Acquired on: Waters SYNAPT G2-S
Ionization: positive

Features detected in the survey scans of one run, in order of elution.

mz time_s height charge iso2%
837.7825 960 1.3e3 - -
613.1913 960 1.2e3 - -
833.7023 960 1.2e3 - -
417.0344 960 1.1e3 - -
829.7219 960 1.1e3 1 -
369.3546 960 1.0e3 - -
577.1246 960 6.9e2 - -
563.0717 960 5.2e2 - -
284.0486 960 3.9e2 - -
210.1559 960 3.7e2 - -
776.5756 960 3.6e2 - -
824.7673 964 7.9e3 1 16
551.5020 964 7.3e3 1 7
838.7786 964 4.0e3 1 16
565.5184 964 3.2e3 1 -
603.5327 964 3.1e3 1 -
209.1654 964 1.4e3 - -
371.1012 964 1.4e3 - -
223.0639 964 1.4e3 - -
827.6970 964 6.6e2 - -
226.1450 964 5.4e2 - -
358.0633 964 5.3e2 - -
176.8756 964 5.0e2 - -
267.9692 964 4.9e2 - -
579.5321 968 2.1e3 1 -
668.6102 968 9.8e2 - -
209.0121 968 9.2e2 - -
265.0198 968 6.7e2 - -
344.0174 968 5.4e2 - -
801.7000 968 4.7e2 - -
147.0664 968 3.8e2 - -
822.7606 972 1.6e3 - -
575.5041 972 1.2e3 - -
605.5470 972 1.2e3 - -
369.3484 972 8.0e2 - -
570.5953 972 6.9e2 - -
291.9940 972 6.4e2 - -
181.0338 972 4.9e2 - -
207.1508 972 4.9e2 - -
268.9973 972 4.3e2 - -
325.2121 972 3.3e2 - -
848.7755 977 1.7e3 - -
836.7559 977 1.0e3 - -
409.2780 977 6.5e2 - -
644.4946 977 5.3e2 - -
800.6030 977 3.8e2 - -
180.1020 977 3.5e2 - -
614.1837 980 1.1e3 - -
813.6125 980 7.4e2 - -
782.7220 980 7.2e2 - -
788.5995 980 6.8e2 - -
236.1655 980 6.8e2 - -
759.5547 980 6.0e2 - -
607.5622 980 4.9e2 - -
281.1864 980 4.7e2 - -
841.6525 985 1.2e3 - -
786.5993 985 1.2e3 - -
150.1130 985 7.6e2 - -
238.1806 985 6.1e2 - -
812.6148 985 4.7e2 - -
614.4817 985 4.7e2 - -
308.0249 985 4.0e2 - -
259.2830 989 6.3e2 - -
181.1338 989 5.9e2 - -
382.2567 989 5.9e2 - -
313.3222 989 4.0e2 - -
827.6497 992 1.0e3 - -
787.5881 992 8.4e2 - -
237.1603 992 8.2e2 - -
701.4090 992 8.1e2 - -
816.6393 992 6.9e2 - -
811.5944 992 5.8e2 - -
746.5608 992 4.5e2 - -
251.0459 992 4.4e2 - -
267.2074 992 3.4e2 - -
745.5420 997 9.6e2 1 -
237.2322 997 7.6e2 - -
792.6716 997 6.3e2 - -
347.1772 997 4.9e2 - -
551.6310 1001 4.2e3 - -
323.1995 1001 7.5e2 - -
228.2327 1001 5.0e2 - -
644.4850 1001 4.2e2 - -
475.0030 1001 3.4e2 - -
696.6457 1006 1.0e3 - -
764.5337 1006 1.0e3 1 -
224.1651 1006 8.9e2 - -
839.6393 1006 7.5e2 - -
284.2943 1006 5.4e2 - -
105.0347 1006 4.6e2 - -
401.2382 1006 4.5e2 - -
208.1339 1006 4.4e2 - -
693.1810 1006 4.4e2 - -
262.1805 1006 4.3e2 - -
635.5950 1006 4.0e2 - -
151.0970 1006 3.6e2 - -
787.6068 1009 1.4e3 - -
723.5204 1009 8.3e2 - -
476.3065 1009 7.7e2 - -
710.2091 1009 7.6e2 - -
234.1861 1009 6.5e2 - -
672.5242 1009 6.3e2 - -
733.5455 1009 6.2e2 - -
355.2178 1009 6.2e2 - -
821.7359 1009 5.5e2 - -
468.3885 1009 5.2e2 - -
221.1388 1009 5.1e2 - -
762.2175 1014 7.2e3 - -
519.1377 1014 1.1e3 - -
552.6340 1014 9.9e2 - -
838.2275 1014 8.7e2 - -
689.2105 1014 8.7e2 - -
836.7686 1014 7.5e2 - -
285.3380 1014 7.4e2 - -
814.6406 1014 7.2e2 - -
760.5822 1014 7.1e2 - -
837.6170 1014 6.6e2 - -
835.5985 1014 5.9e2 - -
437.3128 1014 5.9e2 - -
103.0759 1014 5.8e2 - -
847.6879 1014 5.8e2 - -
703.5030 1014 5.7e2 - -
209.0107 1014 4.1e2 - -
557.4436 1014 4.0e2 - -
411.3742 1014 3.8e2 - -
815.6486 1018 1.4e3 - -
764.2167 1018 1.2e3 - -
505.1069 1018 9.4e2 - -
759.5663 1018 9.4e2 - -
323.1946 1018 7.9e2 - -
537.4788 1018 7.1e2 - -
313.2741 1018 6.2e2 - -
732.5456 1018 6.2e2 - -
804.6053 1018 4.8e2 - -
483.3646 1018 3.4e2 - -
845.6821 1021 1.1e3 - -
787.5882 1021 8.2e2 1 -
523.5995 1021 7.2e2 - -
322.2127 1021 7.0e2 - -
787.6228 1021 6.9e2 - -
290.1751 1021 6.2e2 - -
311.2074 1021 6.1e2 - -
711.2053 1021 4.9e2 - -
811.7492 1021 4.7e2 - -
195.1135 1021 4.6e2 - -
556.4409 1026 9.8e2 - -
365.1565 1026 8.0e2 - -
690.1983 1026 6.6e2 - -
480.2780 1026 6.5e2 - -
252.1957 1026 5.6e2 - -
318.2800 1026 5.3e2 - -
270.3152 1026 5.2e2 - -
250.1795 1026 4.8e2 - -
811.6023 1026 4.7e2 - -
570.5976 1026 4.3e2 - -
224.1763 1026 4.1e2 - -
790.5941 1026 4.1e2 - -
693.6137 1026 3.6e2 - -
125.0715 1030 1.3e3 - -
520.3306 1030 8.9e2 - -
808.7340 1030 8.7e2 - -
462.2662 1030 8.3e2 - -
760.5669 1030 8.1e2 - -
459.2795 1030 6.2e2 - -
584.4718 1030 6.0e2 - -
563.5019 1030 5.0e2 - -
663.6253 1030 4.6e2 - -
496.4193 1030 4.6e2 - -
193.1699 1030 4.3e2 - -
409.2814 1035 1.2e3 - -
838.2369 1035 1.2e3 - -
803.6402 1035 9.6e2 - -
789.6172 1035 8.9e2 - -
831.6599 1035 6.1e2 - -
717.5100 1035 5.5e2 - -
222.0850 1035 5.3e2 - -
790.5833 1035 5.2e2 - -
265.0182 1035 4.1e2 - -
614.1811 1038 1.9e3 1 -
177.1124 1038 1.1e3 - -
283.2630 1038 1.1e3 - -
607.3883 1038 9.1e2 - -
309.1888 1038 9.0e2 - -
565.5151 1038 8.0e2 - -
705.1358 1038 7.7e2 - -
814.6153 1038 6.7e2 - -
158.1547 1038 6.3e2 - -
539.1682 1038 6.2e2 - -
846.7510 1038 5.1e2 - -
546.3993 1038 4.9e2 - -
688.5214 1038 4.9e2 - -
261.1944 1038 4.8e2 - -
365.2772 1038 4.4e2 - -
427.3067 1038 4.0e2 - -
305.1866 1038 4.0e2 - -
763.2157 1043 2.9e3 - -
227.1824 1043 8.6e2 - -
731.5304 1043 7.1e2 - -
380.2948 1043 7.1e2 - -
354.2844 1043 6.7e2 - -
552.5005 1043 5.5e2 - -
540.4457 1043 4.7e2 - -
325.3294 1043 4.5e2 - -
776.5817 1043 4.4e2 - -
147.0670 1043 3.9e2 - -
164.1076 1043 3.5e2 - -
837.2441 1047 2.0e3 - -
133.0865 1047 1.7e3 - -
752.2261 1047 1.6e3 - -
786.5980 1047 1.1e3 - -
829.6536 1047 8.8e2 1 -
512.4147 1047 7.7e2 - -
520.1388 1047 7.6e2 - -
764.2049 1047 6.5e2 - -
376.3566 1047 5.3e2 - -
577.3673 1047 4.8e2 - -
773.5795 1047 4.3e2 - -
790.6397 1047 3.9e2 - -
223.0639 1050 9.2e2 - -
600.4644 1050 8.7e2 - -
801.6331 1050 6.9e2 - -
212.1649 1050 6.1e2 - -
347.3146 1050 6.0e2 - -
835.5850 1050 6.0e2 - -
806.7150 1050 5.9e2 - -
382.2537 1050 5.5e2 - -
170.1320 1050 5.5e2 - -
524.4716 1050 5.4e2 - -
289.1416 1050 5.2e2 - -
521.1394 1050 4.9e2 - -
693.1850 1050 4.9e2 - -
615.4933 1050 4.4e2 - -
828.6538 1050 4.4e2 - -
609.3918 1050 4.4e2 - -
308.1856 1055 2.9e3 - -
324.3224 1055 9.0e2 - -
228.1020 1055 7.7e2 - -
237.1594 1055 7.2e2 - -
374.3373 1055 7.1e2 - -
313.3217 1055 6.9e2 - -
256.2661 1055 6.1e2 - -
759.5544 1055 5.6e2 - -
268.2988 1055 5.5e2 - -
614.4824 1055 4.7e2 - -
299.1618 1055 4.7e2 - -
837.6100 1055 4.5e2 - -
221.1394 1055 4.5e2 - -
797.7455 1055 4.3e2 - -
784.4911 1055 4.1e2 - -
490.0560 1055 3.7e2 - -
371.2273 1059 1.4e3 - -
505.1029 1059 1.1e3 - -
846.7087 1059 8.0e2 - -
640.5871 1059 7.7e2 - -
841.6777 1059 7.4e2 - -
608.3791 1059 6.5e2 - -
371.0637 1059 5.1e2 - -
705.1192 1059 4.8e2 - -
816.6296 1059 4.7e2 - -
428.3750 1059 4.5e2 - -
180.1034 1059 4.2e2 - -
537.1651 1064 3.1e3 - -
307.2029 1064 1.1e3 - -
817.6742 1064 1.0e3 - -
764.5473 1064 7.2e2 - -
526.4300 1064 6.7e2 - -
753.2381 1064 6.6e2 - -
324.9858 1064 6.4e2 - -
252.2040 1064 5.2e2 - -
162.0915 1064 5.1e2 - -
445.2640 1064 5.0e2 - -
282.2063 1064 4.5e2 - -
271.1512 1064 3.7e2 - -
538.1631 1067 2.4e3 1 -
763.2280 1067 1.5e3 - -
286.3108 1067 1.2e3 - -
277.1050 1067 1.1e3 - -
206.1177 1067 9.7e2 - -
195.1570 1067 9.2e2 - -
710.2092 1067 9.1e2 - -
432.2793 1067 9.0e2 - -
311.2039 1067 7.9e2 - -
369.4283 1067 7.0e2 - -
175.1334 1067 5.6e2 - -
402.4079 1067 5.1e2 - -
782.7132 1067 4.7e2 - -
750.5311 1067 4.6e2 - -
129.1389 1067 4.2e2 - -
237.1966 1072 1.4e3 - -
239.1487 1072 9.3e2 - -
323.1978 1072 9.3e2 - -
331.2114 1072 9.2e2 - -
600.4713 1072 8.6e2 - -
669.6204 1072 7.3e2 - -
371.3262 1072 6.8e2 - -
792.6690 1072 6.3e2 - -
237.1620 1072 6.2e2 - -
644.4967 1072 5.5e2 - -
765.5364 1072 4.7e2 - -
833.6893 1072 4.7e2 - -
557.4434 1072 4.5e2 - -
105.0343 1072 4.3e2 - -
389.3960 1072 4.3e2 - -
651.1405 1072 3.5e2 - -
815.6420 1076 8.7e2 - -
640.5793 1076 7.9e2 - -
843.6685 1076 7.8e2 - -
363.3095 1076 7.5e2 - -
690.2009 1076 7.0e2 - -
813.6404 1076 6.4e2 - -
211.1808 1076 5.3e2 - -
751.5245 1076 4.9e2 - -
752.6381 1076 4.9e2 - -
265.0197 1076 4.4e2 - -
279.2070 1076 4.0e2 - -
686.5275 1076 3.4e2 - -
118.0656 1076 3.4e2 - -
664.4631 1079 1.8e3 1 -
283.1751 1079 1.1e3 - -
848.7602 1079 7.8e2 - -
256.2639 1079 7.1e2 - -
509.4565 1079 6.5e2 - -
552.5093 1079 6.4e2 - -
565.5183 1079 6.3e2 - -
259.2809 1079 6.1e2 - -
521.4563 1079 5.4e2 - -
797.7398 1079 4.7e2 - -
509.3609 1079 4.0e2 - -
733.5295 1079 3.2e2 - -
327.3803 1084 9.3e2 - -
380.2932 1084 7.3e2 - -
399.2539 1084 5.6e2 - -
225.1599 1084 5.0e2 - -
774.6054 1084 4.2e2 - -
153.0917 1084 3.7e2 - -
239.1749 1084 3.6e2 - -
689.1881 1088 9.0e2 - -
814.6325 1088 7.9e2 - -
519.1421 1088 7.5e2 - -
505.1097 1088 6.7e2 - -
207.1859 1088 6.2e2 - -
804.6534 1088 4.8e2 - -
237.0792 1088 4.7e2 - -
209.0124 1088 4.1e2 - -
124.0874 1092 9.0e2 - -
844.6714 1092 6.6e2 - -
268.3015 1092 5.6e2 - -
605.4058 1092 5.2e2 - -
766.5298 1092 4.1e2 - -
750.5176 1096 1.0e3 - -
607.3942 1096 8.3e2 - -
693.1769 1096 6.7e2 - -
251.0473 1096 5.2e2 - -
347.3123 1096 5.0e2 - -
801.6279 1096 4.9e2 - -
311.2074 1096 4.6e2 - -
614.1799 1101 1.8e3 - -
487.5060 1101 1.3e3 - -
237.1588 1101 8.6e2 - -
388.2539 1101 6.4e2 - -
789.6387 1101 4.8e2 - -
391.3421 1101 4.2e2 - -
746.5538 1101 4.2e2 - -
262.1801 1101 4.1e2 - -
644.4866 1101 3.9e2 - -
496.4246 1101 3.2e2 - -
323.1945 1104 8.7e2 - -
343.2932 1104 7.0e2 - -
185.1648 1104 6.1e2 - -
839.6296 1104 6.0e2 - -
628.4994 1104 5.3e2 - -
810.7538 1104 5.2e2 - -
226.1445 1104 5.2e2 - -
204.1532 1104 5.1e2 - -
264.1957 1104 4.9e2 - -
759.5575 1104 4.6e2 - -
236.2018 1104 4.5e2 - -
401.2373 1104 3.5e2 - -
327.2007 1108 1.8e3 - -
369.3837 1108 1.5e3 - -
608.3882 1108 1.3e3 - -
415.2538 1108 9.8e2 - -
848.7690 1108 6.6e2 - -
543.1303 1108 6.4e2 - -
431.3920 1108 5.1e2 - -
151.0975 1108 4.9e2 - -
776.5806 1108 3.9e2 - -
793.6657 1108 3.6e2 - -
779.1484 1113 2.0e3 1 -
186.1856 1113 7.6e2 - -
261.1963 1113 6.8e2 - -
298.3463 1113 6.4e2 - -
696.4366 1113 5.9e2 - -
212.2010 1113 5.7e2 - -
271.1527 1113 4.9e2 - -
711.2077 1113 4.8e2 - -
672.5246 1113 4.7e2 - -
179.1192 1113 4.6e2 - -
292.1924 1113 3.6e2 - -
613.1814 1116 4.3e3 - -
